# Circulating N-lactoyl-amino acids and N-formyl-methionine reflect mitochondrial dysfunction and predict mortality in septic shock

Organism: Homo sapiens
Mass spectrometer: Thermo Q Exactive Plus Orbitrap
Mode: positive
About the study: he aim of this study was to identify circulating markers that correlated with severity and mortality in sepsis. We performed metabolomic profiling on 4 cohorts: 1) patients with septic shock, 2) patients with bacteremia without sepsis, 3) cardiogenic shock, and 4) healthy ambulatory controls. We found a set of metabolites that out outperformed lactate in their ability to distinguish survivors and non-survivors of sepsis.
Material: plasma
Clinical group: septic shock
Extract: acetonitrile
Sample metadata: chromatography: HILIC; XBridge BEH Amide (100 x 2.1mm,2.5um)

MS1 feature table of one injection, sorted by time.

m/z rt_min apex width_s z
99.044 3.56 1.1e5 10 -
545.289 3.56 6.9e4 6 -
871.077 3.56 6.9e4 21 -
115.021 3.56 5.9e4 7 -
142.123 3.56 4.7e4 10 -
298.115 3.58 4.9e5 10 1
583.255 3.58 4.5e5 6 1
133.032 3.58 3.6e5 9 -
154.072 3.58 2.9e5 9 -
285.027 3.58 2.0e5 9 -
497.293 3.58 1.9e5 6 -
207.049 3.58 1.9e5 7 -
232.043 3.58 1.6e5 24 -
160.133 3.58 1.5e5 17 -
528.317 3.58 1.5e5 6 -
120.011 3.58 1.2e5 27 -
579.293 3.58 1.2e5 5 -
474.322 3.58 1.1e5 7 -
597.303 3.58 1.0e5 5 -
370.132 3.58 1.0e5 5 -
182.052 3.58 8.3e4 9 -
103.021 3.58 6.9e4 9 -
548.234 3.58 6.6e4 12 -
142.061 3.58 6.1e4 32 -
284.030 3.58 4.6e4 7 -
485.268 3.60 4.2e5 6 1
227.175 3.60 3.6e5 7 -
182.067 3.60 2.9e5 9 -
339.048 3.60 2.2e5 15 -
555.056 3.60 1.9e5 22 -
328.121 3.60 1.5e5 6 -
244.093 3.60 1.4e5 9 -
158.118 3.60 1.3e5 10 -
371.170 3.60 1.0e5 6 -
206.045 3.60 8.6e4 7 -
723.052 3.60 8.0e4 20 -
606.061 3.60 7.2e4 15 -
311.548 3.60 7.0e4 11 -
130.159 3.60 6.4e4 70 -
392.050 3.60 5.8e4 15 -
144.102 3.60 5.7e4 17 -
315.134 3.60 5.6e4 29 -
443.057 3.60 4.7e4 13 -
167.092 3.60 4.3e4 7 -
713.117 3.60 4.2e4 12 -
177.127 3.62 7.8e5 6 1
442.153 3.62 7.2e5 19 1
369.154 3.62 6.3e5 6 1
388.196 3.62 5.3e5 6 1
705.840 3.62 5.2e5 9 1
149.096 3.62 1.5e5 6 -
353.159 3.62 1.1e5 6 -
195.138 3.62 1.0e5 6 -
559.363 3.62 8.0e4 11 -
532.181 3.62 7.7e4 6 -
333.133 3.62 6.9e4 7 -
217.122 3.62 6.4e4 13 -
101.060 3.62 6.1e4 23 -
197.129 3.62 5.7e4 7 -
608.058 3.62 5.3e4 12 -
391.053 3.64 9.8e5 21 -
193.122 3.64 7.8e5 6 1
458.347 3.64 6.0e5 5 -
454.293 3.64 4.1e5 6 1
91.054 3.64 3.8e5 16 -
147.065 3.64 3.3e5 13 -
270.080 3.64 3.1e5 6 -
160.076 3.64 2.6e5 4 -
110.035 3.64 2.5e5 9 -
129.055 3.64 1.9e5 13 -
127.061 3.64 1.7e5 7 -
219.076 3.64 1.6e5 6 -
289.041 3.64 1.6e5 23 -
450.322 3.64 1.5e5 5 -
124.039 3.64 1.5e5 18 -
165.091 3.64 1.5e5 7 -
512.268 3.64 1.4e5 7 -
83.049 3.64 1.4e5 13 -
452.044 3.64 1.1e5 24 -
141.999 3.64 1.0e5 11 -
107.049 3.64 9.7e4 6 -
509.335 3.64 9.5e4 5 -
228.123 3.64 8.7e4 5 -
574.242 3.64 8.3e4 5 -
254.102 3.64 8.3e4 6 -
221.117 3.64 8.2e4 5 -
216.098 3.64 8.1e4 6 -
613.282 3.64 7.3e4 6 -
271.227 3.64 7.2e4 17 -
549.064 3.64 6.4e4 17 -
242.077 3.64 6.0e4 7 -
194.070 3.64 5.7e4 17 -
713.092 3.64 5.3e4 12 -
123.989 3.64 4.8e4 5 -
251.039 3.64 4.5e4 13 -
448.050 3.66 1.2e6 20 -
393.050 3.66 9.3e5 17 -
630.421 3.66 9.1e5 6 1
501.053 3.66 7.0e5 23 -
442.059 3.66 5.8e5 21 -
383.331 3.66 5.4e5 6 1
395.047 3.66 5.1e5 17 -
552.060 3.66 4.9e5 21 -
450.048 3.66 4.5e5 16 -
283.050 3.66 4.4e5 21 -
554.057 3.66 4.4e5 13 -
518.112 3.66 4.3e5 5 1
389.056 3.66 4.2e5 20 -
553.059 3.66 3.8e5 16 -
449.337 3.66 3.6e5 6 1
503.050 3.66 3.1e5 23 -
721.055 3.66 2.9e5 25 -
79.228 3.66 2.5e5 18 -
495.062 3.66 2.3e5 21 -
478.197 3.66 2.3e5 9 1
79.450 3.66 2.0e5 13 -
79.006 3.66 2.0e5 16 -
556.054 3.66 1.9e5 13 -
549.160 3.66 1.9e5 7 -
301.139 3.66 1.9e5 10 -
550.062 3.66 1.8e5 24 -
605.062 3.66 1.7e5 23 -
111.044 3.66 1.6e5 15 -
332.243 3.66 1.5e5 13 -
445.054 3.66 1.4e5 15 -
226.107 3.66 1.4e5 7 -
341.045 3.66 1.2e5 16 -
401.341 3.66 1.0e5 7 -
79.672 3.66 1.0e5 22 -
78.784 3.66 9.6e4 15 -
505.047 3.66 9.4e4 22 -
225.123 3.66 9.2e4 6 -
613.394 3.66 7.7e4 8 1
417.554 3.66 7.3e4 12 -
364.551 3.66 6.3e4 13 -
207.113 3.66 6.1e4 8 -
196.067 3.66 5.8e4 20 -
595.383 3.66 5.2e4 6 -
346.038 3.66 4.5e4 16 -
158.154 3.68 1.0e6 5 -
84.044 3.68 9.3e5 6 -
499.056 3.68 8.7e5 24 -
100.051 3.68 7.7e5 10 -
248.092 3.68 7.3e5 6 1
497.059 3.68 7.0e5 21 -
129.066 3.68 6.2e5 10 -
147.076 3.68 5.3e5 7 -
247.108 3.68 5.0e5 6 -
707.076 3.68 4.9e5 25 1
287.044 3.68 4.5e5 21 -
280.154 3.68 4.4e5 8 1
551.062 3.68 2.5e5 16 -
266.116 3.68 2.4e5 6 -
190.098 3.68 2.2e5 4 -
660.064 3.68 1.9e5 13 -
607.058 3.68 1.8e5 16 -
101.071 3.68 1.5e5 39 -
171.076 3.68 1.4e5 7 -
873.075 3.68 1.4e5 17 1
158.081 3.68 1.4e5 16 -
230.046 3.68 1.3e5 23 -
150.055 3.68 1.2e5 6 -
872.076 3.68 1.1e5 17 -
609.055 3.68 1.0e5 16 -
419.552 3.68 8.8e4 13 -
90.055 3.68 8.7e4 18 -
319.165 3.68 8.7e4 7 -
312.547 3.68 8.0e4 13 -
664.057 3.68 7.6e4 15 -
92.057 3.68 7.2e4 6 -
88.063 3.68 7.2e4 22 -
253.134 3.68 7.0e4 6 -
148.043 3.68 6.2e4 7 -
81.034 3.68 6.0e4 17 -
420.550 3.68 4.9e4 13 -
877.069 3.68 4.7e4 13 -
173.092 3.68 4.6e4 8 -
299.258 3.68 4.4e4 11 -
156.102 3.68 4.3e4 10 -
206.067 3.68 4.2e4 38 -
342.044 3.70 1.1e6 20 -
177.044 3.70 9.2e5 21 -
179.041 3.70 9.1e5 21 -
285.047 3.70 7.1e5 20 -
393.129 3.70 5.7e5 7 1
136.076 3.70 3.2e5 6 -
181.038 3.70 2.9e5 17 -
344.041 3.70 2.7e5 20 -
128.046 3.70 2.2e5 13 -
397.044 3.70 1.8e5 21 -
412.306 3.70 1.6e5 6 -
447.051 3.70 1.6e5 15 -
283.242 3.70 1.5e5 8 -
658.066 3.70 1.4e5 21 -
603.064 3.70 1.1e5 20 1
337.051 3.70 1.1e5 15 -
662.060 3.70 1.0e5 27 -
95.024 3.70 9.2e4 17 -
234.041 3.70 8.7e4 16 -
145.032 3.70 8.6e4 16 -
365.320 3.70 8.4e4 11 -
105.090 3.70 6.5e4 20 -
74.096 3.72 1.2e6 44 1
144.066 3.72 6.8e5 15 1
127.050 3.72 5.3e5 11 1
175.112 3.72 4.8e5 6 -
114.055 3.72 4.5e5 16 -
167.107 3.72 3.6e5 7 -
76.039 3.72 2.7e5 13 -
224.092 3.72 2.6e5 6 -
159.076 3.72 2.6e5 11 -
454.192 3.72 2.4e5 5 -
126.022 3.72 1.9e5 6 -
387.165 3.72 1.8e5 6 -
98.060 3.72 1.5e5 15 -
185.117 3.72 1.4e5 7 -
203.128 3.72 1.3e5 7 -
141.066 3.72 1.2e5 16 -
149.081 3.72 1.1e5 5 -
235.118 3.72 1.1e5 6 -
113.035 3.72 1.1e5 7 -
198.043 3.72 1.1e5 7 -
211.133 3.72 1.1e5 13 -
97.065 3.72 1.0e5 8 -
182.081 3.72 1.0e5 15 -
168.033 3.72 8.9e4 6 -
100.039 3.72 8.9e4 17 -
145.061 3.72 8.8e4 7 -
118.050 3.72 8.5e4 11 -
95.086 3.72 8.1e4 23 -
121.101 3.72 7.9e4 8 -
302.123 3.72 7.4e4 7 -
173.081 3.72 7.1e4 10 -
93.065 3.72 6.8e4 17 -
131.082 3.72 6.7e4 17 -
370.064 3.72 6.6e4 7 -
440.137 3.72 6.2e4 8 -
235.108 3.72 5.8e4 8 -
113.071 3.72 5.2e4 69 -
153.066 3.72 5.2e4 26 -
140.045 3.72 5.0e4 10 -
154.050 3.72 5.0e4 7 -
188.128 3.74 3.9e5 5 -
217.107 3.74 2.7e5 6 -
170.970 3.74 2.5e5 9 -
142.123 3.74 2.4e5 4 -
160.097 3.74 1.7e5 5 -
237.149 3.74 1.6e5 7 -
259.050 3.74 1.6e5 4 -
221.154 3.74 1.6e5 5 -
153.091 3.74 1.3e5 4 -
157.061 3.74 1.3e5 5 -
190.107 3.74 1.3e5 7 -
102.055 3.74 1.2e5 18 -
127.075 3.74 1.2e5 7 -
186.076 3.74 1.2e5 9 -
236.095 3.74 1.1e5 5 -
135.080 3.74 1.1e5 10 -
172.097 3.74 1.1e5 8 -
124.112 3.74 1.1e5 5 -
239.164 3.74 1.1e5 5 -
107.086 3.74 9.9e4 8 -
125.096 3.74 9.6e4 6 -
81.070 3.74 9.2e4 7 -
222.097 3.74 8.8e4 5 -
123.055 3.74 8.8e4 25 -
272.186 3.74 8.8e4 7 -
128.107 3.74 7.1e4 26 -
155.070 3.74 6.9e4 29 -
183.076 3.74 6.6e4 9 -
119.086 3.74 6.4e4 39 -
109.101 3.74 6.4e4 21 -
255.159 3.74 6.3e4 9 -
235.133 3.74 5.8e4 11 -
187.071 3.74 5.7e4 10 -
105.070 3.74 5.7e4 21 -
157.086 3.74 5.5e4 11 -
93.070 3.74 4.3e4 17 -
544.312 3.76 1.0e6 6 1
182.048 3.76 9.5e5 5 -
113.060 3.76 9.2e5 5 -
315.232 3.76 6.1e5 6 1
297.221 3.76 3.3e5 6 -
445.595 3.76 3.3e5 8 2
351.253 3.76 2.7e5 6 1
255.211 3.76 2.5e5 5 -
333.242 3.76 2.5e5 6 -
258.170 3.76 2.4e5 8 -
99.055 3.76 1.8e5 48 -
262.111 3.76 1.6e5 6 -
255.098 3.76 1.5e5 6 -
204.123 3.76 1.3e5 6 -
153.041 3.76 9.5e4 10 -
299.237 3.76 9.3e4 12 -
527.285 3.76 9.3e4 5 -
500.286 3.76 7.1e4 10 -
337.176 3.76 6.5e4 6 -
403.226 3.76 5.9e4 5 -
764.876 3.76 5.8e4 7 -
303.232 3.76 5.1e4 5 -
196.061 3.78 7.7e5 6 -
271.092 3.78 6.3e5 7 1
175.071 3.78 3.9e5 9 -
102.066 3.78 1.2e5 7 -
258.081 3.78 9.8e4 5 -
229.155 3.78 8.4e4 4 -
131.058 3.78 6.6e4 6 -
416.206 3.78 5.7e4 7 -
286.076 3.78 5.3e4 15 -
454.316 3.80 9.0e5 6 1
175.075 3.80 7.0e5 5 -
147.080 3.80 4.2e5 6 -
254.220 3.80 4.0e5 7 -
196.047 3.80 2.6e5 4 -
555.310 3.80 2.6e5 6 1
85.028 3.80 2.4e5 9 -
173.096 3.80 2.0e5 6 -
252.125 3.80 1.9e5 7 -
286.140 3.80 1.7e5 7 -
616.405 3.80 1.7e5 5 -
256.224 3.80 1.7e5 7 -
483.343 3.80 1.6e5 7 1
301.118 3.80 1.6e5 15 -
239.091 3.80 1.5e5 5 -
144.982 3.80 1.3e5 59 -
150.113 3.80 1.3e5 4 -
221.081 3.80 1.1e5 5 -
187.097 3.80 1.0e5 9 -
256.118 3.80 1.0e5 7 -
387.325 3.80 9.9e4 5 -
491.166 3.80 5.9e4 12 -
498.055 3.80 5.7e4 16 -
199.181 3.80 4.8e4 41 -
393.223 3.80 4.6e4 7 -
154.061 3.80 4.3e4 31 -
244.066 3.82 5.8e5 7 -
448.306 3.82 4.3e5 7 1
430.295 3.82 3.6e5 9 1
204.087 3.82 3.3e5 6 -
180.102 3.82 2.5e5 9 -
275.160 3.82 2.4e5 6 1
412.284 3.82 2.3e5 7 1
120.044 3.82 1.9e5 5 -
243.069 3.82 1.5e5 6 -
421.160 3.82 1.3e5 6 -
138.055 3.82 1.1e5 16 -
374.109 3.82 9.4e4 4 -
401.210 3.82 8.4e4 5 -
253.109 3.82 7.4e4 5 -
126.055 3.82 6.8e4 21 -
270.135 3.82 6.7e4 5 -
761.302 3.82 5.7e4 6 -
464.301 3.82 5.7e4 5 -
364.142 3.82 5.1e4 11 -
266.139 3.84 8.7e5 9 1
146.118 3.84 7.3e5 6 -
246.043 3.84 4.2e5 7 -
100.112 3.84 3.8e5 11 -
264.054 3.84 3.7e5 7 -
100.022 3.84 2.6e5 7 -
531.310 3.84 2.5e5 6 1
299.139 3.84 1.6e5 14 -
475.171 3.84 1.6e5 11 -
251.075 3.84 1.5e5 7 -
308.018 3.84 1.5e5 6 -
143.016 3.84 1.4e5 7 -
257.149 3.84 1.1e5 6 -
408.180 3.84 1.0e5 9 -
273.144 3.84 9.5e4 5 -
511.374 3.84 9.2e4 6 -
274.119 3.84 8.8e4 6 -
251.128 3.84 7.2e4 6 -
365.976 3.84 6.2e4 5 -
570.321 3.84 6.1e4 5 -
256.821 3.84 6.0e4 14 -
231.134 3.84 5.9e4 5 -
277.209 3.84 5.9e4 6 -
315.080 3.84 5.7e4 11 -
256.215 3.84 4.3e4 7 -
227.039 3.84 4.2e4 6 -
80.948 3.86 6.5e5 16 -
269.138 3.86 5.4e5 5 -
458.148 3.86 3.2e5 6 1
166.072 3.86 3.1e5 7 -
528.317 3.86 3.0e5 5 1
118.065 3.86 2.5e5 6 -
337.142 3.86 2.5e5 11 1
498.270 3.86 2.5e5 6 1
178.053 3.86 1.3e5 7 -
89.035 3.86 1.2e5 12 -
488.298 3.86 1.2e5 7 -
347.185 3.86 1.1e5 5 -
198.862 3.86 8.5e4 14 -
193.086 3.86 7.7e4 6 -
180.087 3.86 6.2e4 10 -
312.155 3.86 5.4e4 10 -
330.123 3.86 5.3e4 6 -
139.025 3.86 4.5e4 9 -
413.069 3.86 4.3e4 21 -
254.824 3.86 4.3e4 11 -
